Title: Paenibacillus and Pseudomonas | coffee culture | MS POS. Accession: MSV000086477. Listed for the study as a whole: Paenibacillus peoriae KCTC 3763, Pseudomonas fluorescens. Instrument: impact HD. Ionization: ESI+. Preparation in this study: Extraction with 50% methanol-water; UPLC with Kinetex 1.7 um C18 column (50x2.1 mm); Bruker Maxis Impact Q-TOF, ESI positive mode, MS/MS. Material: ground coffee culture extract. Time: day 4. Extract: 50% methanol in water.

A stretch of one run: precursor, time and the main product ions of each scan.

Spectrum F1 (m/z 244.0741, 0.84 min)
123.0037:100.0
244.0746:88.1
108.0011:84.2
122.0198:21.5
109.0062:8.6
134.0218:7.1
126.0158:7.0
124.0072:6.4
141.0652:2.5
197.1360:2.1
215.0302:2.1
84.0320:2.0
225.1348:1.9
104.9890:1.9

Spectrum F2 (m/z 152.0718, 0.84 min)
95.9986:100.0
150.0555:78.1
136.0017:50.7
134.0217:34.8
108.0016:28.1
109.0082:25.7
106.0199:23.4
110.0173:21.9
122.0188:21.2
93.0097:20.4
152.0715:19.8
123.0249:17.9
80.9842:16.9
126.0150:13.9

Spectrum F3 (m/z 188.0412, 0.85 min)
188.0407:100.0
143.0355:57.4
115.0115:41.1
118.0236:38.4
160.0421:33.7
146.0237:31.5
160.0782:30.9
142.0286:30.4
140.1073:29.2
132.0426:24.6
170.0276:23.9
144.0427:22.5
145.0379:18.7
133.0129:18.0

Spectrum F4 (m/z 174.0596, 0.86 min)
174.0598:100.0
144.0442:46.4
107.0294:16.1
131.0338:11.9
80.9841:10.5
125.0074:10.2
132.0416:9.7
146.0600:8.6
130.0255:8.1
145.0487:5.1
92.0026:4.2
94.0184:3.7
93.0106:3.4
148.0403:3.3

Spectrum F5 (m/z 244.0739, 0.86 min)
123.0037:100.0
244.0742:90.1
108.0010:89.7
122.0192:20.4
126.0147:8.6
109.0058:8.0
124.0072:6.4
134.0217:6.1
104.9893:2.6
226.0615:1.9
215.0311:1.8
242.0938:1.6
84.0319:1.6
198.0632:1.6

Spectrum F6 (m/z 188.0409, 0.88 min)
188.0413:100.0
160.0418:44.8
128.0092:29.5
144.0436:26.8
115.0124:25.0
146.0227:24.3
143.0349:19.0
118.0242:18.3
142.0282:17.6
140.1062:17.5
162.0230:15.1
132.0413:14.2
170.0280:13.6
117.0156:13.0

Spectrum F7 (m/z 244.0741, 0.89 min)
123.0034:100.0
108.0011:87.5
244.0743:86.4
122.0194:19.2
126.0153:8.6
109.0058:7.9
134.0216:6.5
124.0072:5.8
104.9903:2.2
242.0972:1.6
137.0225:1.5
84.0310:1.5
215.0321:1.4
226.0629:1.3

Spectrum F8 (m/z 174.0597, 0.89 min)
174.0599:100.0
144.0441:48.0
107.0294:15.9
131.0334:13.2
130.0261:10.5
146.0602:9.8
125.0073:8.1
80.9841:7.9
132.0415:7.2
145.0490:5.8
94.0191:4.6
92.0029:3.9
93.0105:3.6
148.0392:3.6

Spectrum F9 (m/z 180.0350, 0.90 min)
135.0063:100.0
178.0914:62.1
88.9911:51.1
163.0062:44.3
116.9912:44.2
120.0395:39.8
178.0547:37.5
134.0222:34.1
136.0376:34.0
122.0192:30.3
107.0296:28.8
133.0144:28.7
123.0286:24.9
132.0414:21.9

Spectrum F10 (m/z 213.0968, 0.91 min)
149.0718:100.0
123.0509:89.5
135.0532:88.9
177.0707:70.1
147.0557:60.2
122.0430:52.9
121.0242:47.9
151.0519:27.3
126.0145:24.2
165.0730:21.6
166.0534:20.0
195.0849:19.5
79.9989:16.6
213.0956:14.9

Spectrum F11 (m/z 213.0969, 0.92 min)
123.0513:100.0
149.0713:72.2
135.0538:66.8
121.0242:53.7
147.0557:51.1
122.0439:47.5
177.0714:39.5
151.0502:30.7
213.0948:23.1
126.0161:20.6
201.0151:17.3
103.0096:14.5
134.0464:14.4
120.0389:14.4

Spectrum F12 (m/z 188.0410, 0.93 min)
188.0411:100.0
160.0426:49.2
128.0102:43.5
115.0120:40.6
144.0435:31.9
142.0286:23.9
170.0290:20.4
146.0233:19.7
118.0241:19.0
171.0244:17.6
132.0425:17.5
160.0778:16.9
116.0083:16.1
133.0143:13.7

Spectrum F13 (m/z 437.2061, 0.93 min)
110.0283:100.0
156.0422:98.3
211.0812:54.5
195.0584:29.8
437.2060:20.1
141.0647:20.0
155.0585:19.3
163.0055:18.8
227.0887:12.8
169.0643:11.8
212.0823:11.4
157.0468:9.8
434.1688:9.6
391.1972:9.1

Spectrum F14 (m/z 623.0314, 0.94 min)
623.0330:100.0
540.0024:84.9
558.0154:30.0
477.9809:29.6
475.9865:17.0
455.9803:16.3
393.9601:15.7
163.0053:13.2
415.9619:11.1
413.9697:10.0
541.0008:8.0
331.9383:7.6
351.9461:6.6
289.9258:5.2

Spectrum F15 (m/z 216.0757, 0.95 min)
121.0239:100.0
216.0761:85.5
103.0100:46.9
93.0230:23.1
91.0076:18.7
144.0428:18.0
95.9976:17.7
174.0589:17.7
120.0400:17.0
200.0448:14.5
98.9300:14.2
107.0281:13.9
150.9344:12.5
116.9444:12.2

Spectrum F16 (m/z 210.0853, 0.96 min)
164.0741:100.0
210.0862:85.0
148.0391:55.0
208.1066:47.7
122.0198:43.1
128.0322:42.9
192.0731:42.6
136.0368:39.1
150.0552:35.4
162.0570:35.3
135.0543:33.5
166.0537:33.3
126.0148:33.2
149.0465:33.0

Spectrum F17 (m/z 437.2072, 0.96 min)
156.0424:100.0
110.0281:91.4
211.0802:60.2
195.0581:26.2
141.0649:19.2
163.0050:18.8
437.2063:15.8
227.0863:12.4
169.0652:11.7
155.0590:10.8
434.1746:10.6
435.1729:9.3
204.0405:6.9
157.0444:6.2

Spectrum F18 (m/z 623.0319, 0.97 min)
623.0327:100.0
540.0021:95.1
477.9836:32.5
558.0146:29.4
475.9877:19.2
455.9781:17.9
393.9598:14.8
413.9648:12.1
415.9605:11.7
163.0055:10.8
541.0045:8.9
331.9388:7.0
457.9749:5.3
289.9278:5.1

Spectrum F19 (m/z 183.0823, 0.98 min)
109.0327:100.0
132.0291:89.2
124.0099:89.1
108.0250:71.1
147.0570:60.0
121.0351:45.9
133.0358:29.1
165.0690:25.7
145.0400:25.3
135.0534:21.9
122.0423:19.9
107.0170:19.5
131.0223:15.8
181.0406:12.0

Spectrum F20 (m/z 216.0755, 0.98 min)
121.0239:100.0
216.0763:52.7
103.0100:35.9
91.0068:20.0
95.9979:19.6
120.0398:17.2
93.0233:13.9
172.0440:13.4
144.0433:13.1
148.0386:12.8
150.9338:12.8
98.9288:12.8
173.0484:12.0
200.0407:11.7

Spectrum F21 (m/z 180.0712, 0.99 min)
124.0098:100.0
180.0706:68.5
134.0221:45.9
109.0093:35.8
121.0362:31.4
147.0552:27.7
109.0324:27.6
108.0259:26.0
132.0330:25.9
122.0201:22.0
110.0169:21.8
178.0928:20.9
147.0313:20.6
120.0388:18.0

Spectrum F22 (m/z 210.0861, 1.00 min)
164.0742:100.0
208.1068:68.7
149.0708:63.3
210.0867:61.9
162.0583:57.1
136.0371:53.3
150.0550:52.6
135.0542:49.3
148.0386:45.2
95.9986:43.7
134.0222:42.0
147.0560:39.2
123.0515:38.4
208.0711:36.5

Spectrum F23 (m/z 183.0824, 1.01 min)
124.0104:100.0
109.0329:89.8
132.0296:80.4
147.0561:68.8
108.0245:63.6
121.0349:59.1
165.0691:27.3
145.0405:22.9
133.0370:21.8
181.0421:20.6
107.0163:17.6
122.0431:17.5
131.0220:15.8
96.0093:14.9

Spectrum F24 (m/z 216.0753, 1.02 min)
121.0244:100.0
216.0765:49.7
103.0094:35.1
120.0396:20.9
132.9189:18.7
98.9298:15.9
123.0040:14.7
172.0444:14.3
93.0232:13.1
91.0071:12.9
158.0615:12.9
174.0582:12.8
150.9329:12.6
95.9985:12.2

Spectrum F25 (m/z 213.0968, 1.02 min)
149.0716:100.0
135.0535:92.8
123.0506:76.7
147.0554:57.1
177.0705:55.1
121.0257:32.4
134.0457:29.9
122.0435:25.3
151.0511:19.4
103.0098:15.1
133.0367:14.1
108.0241:14.1
165.0706:14.0
139.0487:11.0

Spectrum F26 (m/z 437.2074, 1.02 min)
156.0424:100.0
110.0283:83.4
211.0806:67.4
195.0582:39.0
141.0644:21.8
163.0056:18.2
260.0712:16.8
437.2057:16.0
155.0585:12.5
434.1753:11.9
435.1717:10.8
169.0653:10.8
212.0820:10.3
227.0870:9.9

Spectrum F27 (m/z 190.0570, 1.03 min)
190.0565:100.0
146.0236:42.2
111.9970:34.1
133.0134:22.1
162.0576:20.2
188.0397:16.0
147.0309:16.0
134.0223:15.7
135.9995:15.6
160.0407:13.3
188.0767:12.6
172.0444:11.9
108.0013:11.1
144.0437:11.1

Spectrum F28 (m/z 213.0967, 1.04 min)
149.0712:100.0
135.0534:91.2
123.0514:86.2
177.0706:64.4
147.0555:58.2
134.0454:35.3
122.0433:34.8
121.0319:18.9
133.0372:18.7
195.0847:18.7
151.0518:16.9
165.0704:15.9
108.0250:15.8
213.0968:13.2

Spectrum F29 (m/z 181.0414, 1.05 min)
124.0100:100.0
121.0344:41.9
147.0549:27.0
134.0217:26.7
181.0423:26.3
109.0329:26.3
132.0295:24.3
108.0243:22.9
133.0373:21.3
109.0084:14.7
96.0092:12.6
145.0394:12.0
110.0164:11.4
122.0423:10.8

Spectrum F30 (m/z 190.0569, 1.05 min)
190.0571:100.0
146.0239:30.6
162.0587:22.4
147.0315:16.4
133.0135:13.3
111.9964:12.6
148.0385:10.9
160.0416:9.6
188.0410:7.8
134.0204:7.3
136.0003:7.2
144.0439:7.0
120.0393:6.7
108.0006:6.0

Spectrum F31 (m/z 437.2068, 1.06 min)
156.0421:100.0
110.0278:92.4
211.0807:71.1
195.0585:56.9
260.0705:49.9
163.0051:33.1
434.1725:24.1
141.0659:21.7
437.2049:20.8
435.1765:18.2
227.0833:17.1
212.0841:15.9
155.0570:15.1
157.0460:11.0

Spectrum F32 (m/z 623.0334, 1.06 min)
623.0333:100.0
540.0026:89.3
477.9837:33.8
558.0142:32.3
475.9854:19.9
455.9778:14.8
393.9587:14.5
163.0056:13.8
415.9621:11.1
413.9688:9.8
541.0003:8.5
351.9450:8.1
331.9387:7.5
195.0595:5.1

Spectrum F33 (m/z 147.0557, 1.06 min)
132.0304:100.0
147.0558:86.2
131.0213:35.4
133.0435:13.1
133.0140:11.1
105.0107:10.3
145.0410:10.1
104.0049:9.4
118.0249:9.4
106.0207:7.5
80.0002:6.1
117.0167:6.0
134.0208:5.7
120.0394:5.4

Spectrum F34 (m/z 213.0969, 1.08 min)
149.0718:100.0
135.0536:89.6
123.0507:69.3
177.0707:65.9
147.0556:60.5
122.0432:38.2
134.0449:37.1
151.0507:24.0
120.0273:18.2
121.0348:18.0
159.0570:17.2
148.0618:15.5
108.0241:15.2
133.0363:14.2

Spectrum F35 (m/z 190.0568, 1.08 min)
190.0569:100.0
162.0581:25.5
146.0244:24.3
147.0306:18.9
134.0209:10.9
133.0137:8.7
148.0390:7.9
160.0427:6.7
188.0408:6.3
144.0449:5.9
108.0011:5.5
111.9968:4.8
172.0445:4.7
120.0393:4.7

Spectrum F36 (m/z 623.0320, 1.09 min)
623.0320:100.0
540.0030:81.9
558.0138:30.2
477.9825:29.5
475.9873:14.9
455.9810:14.6
393.9603:14.5
415.9650:11.7
413.9689:11.1
163.0056:10.3
541.0059:9.0
331.9381:7.8
351.9449:6.7

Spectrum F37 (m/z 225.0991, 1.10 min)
147.0553:100.0
161.0740:71.2
133.0372:57.4
142.0850:51.0
159.0576:47.1
189.0729:44.6
134.0463:36.2
150.0550:32.5
148.0611:30.6
136.0370:29.7
164.0369:28.9
135.0538:28.8
134.0211:27.5
177.0708:27.5

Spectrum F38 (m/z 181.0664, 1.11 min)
133.0375:100.0
121.0353:78.6
122.0424:23.0
135.0535:16.1
124.0105:9.5
134.0421:8.6
134.0217:7.0
108.0240:6.1
107.0157:5.3
163.0532:5.1
145.0395:4.7
109.0325:3.9
150.0431:3.7
132.0299:3.7

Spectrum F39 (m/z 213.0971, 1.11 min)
135.0534:100.0
149.0715:90.7
123.0511:89.6
177.0711:82.0
147.0558:57.9
122.0428:35.2
121.0340:32.7
134.0457:31.9
151.0523:21.5
195.0838:21.2
159.0577:20.2
133.0364:18.0
139.0497:17.0
108.0259:16.9

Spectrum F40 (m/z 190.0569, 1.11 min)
190.0571:100.0
162.0581:26.8
146.0240:26.2
147.0310:21.9
160.0421:11.5
133.0138:11.1
108.0014:8.4
148.0398:8.0
134.0212:7.3
110.0167:7.0
145.0391:6.4
144.0446:5.9
188.0766:5.7
122.0198:5.3

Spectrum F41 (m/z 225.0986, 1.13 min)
147.0565:100.0
161.0744:82.4
159.0570:54.7
135.0532:53.3
133.0373:53.1
142.0854:49.5
189.0727:39.5
178.0558:38.5
134.0449:37.9
164.0359:37.5
177.0702:32.6
134.0209:29.2
150.0566:28.2
225.1004:25.6

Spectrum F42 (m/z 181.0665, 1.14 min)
133.0375:100.0
121.0354:88.9
122.0423:25.1
135.0534:18.3
108.0249:7.5
134.0415:7.2
109.0327:6.6
145.0404:5.0
163.0546:4.6
107.0171:4.3
134.0229:3.8
123.0475:3.7
150.0432:3.6
120.0279:3.3

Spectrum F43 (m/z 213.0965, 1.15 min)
149.0717:100.0
135.0526:79.5
123.0510:67.8
177.0712:65.3
147.0544:51.3
121.0349:39.8
122.0433:31.7
151.0557:31.6
150.0564:27.2
171.0599:23.1
134.0479:22.0
194.0498:21.9
107.0156:21.4
213.0965:21.3

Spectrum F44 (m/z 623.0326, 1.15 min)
623.0325:100.0
540.0030:83.9
477.9825:30.4
558.0142:26.9
393.9599:16.4
475.9850:15.3
455.9811:14.5
413.9642:12.2
415.9643:10.4
163.0058:10.3
541.0047:10.0
331.9360:8.3
351.9445:5.7
457.9737:4.6

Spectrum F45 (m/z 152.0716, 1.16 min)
137.0454:100.0
123.0269:71.1
152.0724:64.8
150.0566:51.8
79.9993:41.7
110.0159:37.0
107.0291:36.0
122.0200:34.1
94.0183:33.4
124.0352:30.8
135.0652:29.0
120.0407:28.2
136.0380:28.0
95.9978:27.2

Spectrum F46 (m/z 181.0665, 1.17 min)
133.0374:100.0
121.0351:87.2
122.0425:27.7
135.0536:17.0
134.0423:8.5
108.0244:7.0
109.0321:5.3
107.0159:4.8
163.0529:4.4
145.0400:4.4
150.0428:3.9
134.0210:3.2
149.0348:3.0
132.0302:2.9

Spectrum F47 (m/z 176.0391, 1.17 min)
174.0595:100.0
133.0141:54.1
144.0444:43.8
108.0009:32.2
148.0399:30.0
176.0399:27.8
131.0332:24.9
130.0255:21.7
80.9838:19.0
107.0283:18.9
146.0235:17.6
134.0201:14.9
146.0600:13.6
126.0147:11.8

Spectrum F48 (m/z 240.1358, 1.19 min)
240.1357:100.0
163.0057:51.0
108.0009:34.5
96.0347:33.1
98.0510:32.4
123.0051:24.7
98.9306:24.4
86.0483:22.9
116.9445:22.1
124.0713:19.9
122.0180:18.7
148.0388:18.5
193.0682:18.0
152.0684:17.7

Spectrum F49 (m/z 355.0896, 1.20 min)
163.0057:100.0
135.0057:15.4
144.9920:12.8
164.0093:9.4
116.9919:4.9
123.0033:4.3
165.0203:3.5
88.9907:1.6
145.9958:1.3
181.0666:1.2
136.0091:1.2

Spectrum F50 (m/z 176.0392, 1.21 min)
174.0596:100.0
133.0137:76.4
144.0439:43.4
148.0400:27.9
131.0331:27.1
108.0009:26.3
130.0259:24.6
176.0394:24.2
107.0294:21.5
80.9842:20.7
132.0417:19.7
146.0227:18.3
126.0147:16.5
146.0613:14.4

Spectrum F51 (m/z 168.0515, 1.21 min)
95.0028:100.0
148.0408:50.7
166.0523:46.9
122.0199:34.6
124.0345:28.5
108.0004:24.1
123.0267:19.5
110.0156:18.4
125.0034:17.1
121.0340:14.5
150.0210:14.5
136.0383:14.1
96.0077:13.2
149.0426:12.1

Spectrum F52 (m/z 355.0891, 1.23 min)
163.0057:100.0
135.0056:17.8
144.9921:12.8
164.0093:9.3
116.9925:4.5
165.0208:4.0
123.0036:3.1
136.0098:1.7
88.9911:1.6
145.9958:1.2
111.0018:1.1

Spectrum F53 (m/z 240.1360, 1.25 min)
83.9958:100.0
163.0056:80.0
240.1364:73.9
86.0481:55.4
135.0057:52.5
98.9297:48.9
197.1006:45.2
98.0500:42.1
123.0032:41.9
192.0739:40.5
164.0364:36.6
170.9638:34.1
137.0299:33.9
144.9925:32.2

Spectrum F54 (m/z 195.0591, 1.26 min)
138.0287:100.0
195.0589:29.4
110.0281:23.7
123.0025:12.5
83.0112:6.8
139.0308:5.6
108.9968:3.3
132.9194:1.6
111.0127:1.5
136.0374:1.5
68.9913:1.3
111.0320:1.2
150.9333:1.0

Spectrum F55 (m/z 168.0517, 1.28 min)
148.0397:100.0
166.0545:58.6
95.0030:47.8
124.0350:37.9
125.0018:27.4
121.0356:23.4
123.0264:16.8
122.0196:16.0
149.0433:15.1
110.0149:14.3
140.0321:11.5
94.0200:9.7
168.0497:9.0
96.0340:8.6

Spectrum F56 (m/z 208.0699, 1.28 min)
160.0423:100.0
190.0570:75.3
159.0337:65.9
95.9985:42.1
148.0028:25.3
146.0236:22.7
134.0210:21.3
148.0402:20.6
144.0449:19.8
164.0738:18.5
117.0165:17.9
150.0554:17.2
122.0196:16.9
133.0136:15.1

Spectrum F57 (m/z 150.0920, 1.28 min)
107.0291:100.0
134.0224:57.8
150.0932:56.6
137.0450:54.7
148.0406:52.1
108.0355:50.0
132.0417:49.7
120.0404:48.7
120.0043:48.6
106.0217:42.3
92.0011:38.5
79.9990:37.9
133.0128:35.3
122.0195:33.6

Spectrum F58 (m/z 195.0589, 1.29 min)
138.0286:100.0
195.0590:29.5
110.0282:24.4
123.0024:13.7
83.0111:6.5
139.0317:6.4
108.9960:4.1
136.0375:1.5
68.9923:1.4
111.0129:1.2
150.9337:1.2
124.0018:1.2
148.0400:1.0
150.0554:1.0

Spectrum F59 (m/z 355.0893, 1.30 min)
163.0058:100.0
135.0061:15.3
144.9922:11.4
164.0093:8.9
116.9919:4.2
165.0198:2.7
123.0034:2.3
136.0094:1.3
88.9913:1.1
145.9957:1.1

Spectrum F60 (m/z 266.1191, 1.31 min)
163.0058:100.0
207.0381:99.2
135.0061:17.9
144.9923:14.1
95.9985:9.6
164.0088:9.4
221.1038:9.2
208.0410:8.3
116.9916:4.7
264.1068:3.0
134.0226:2.6
136.0065:2.6
204.0379:2.5
202.0584:2.5
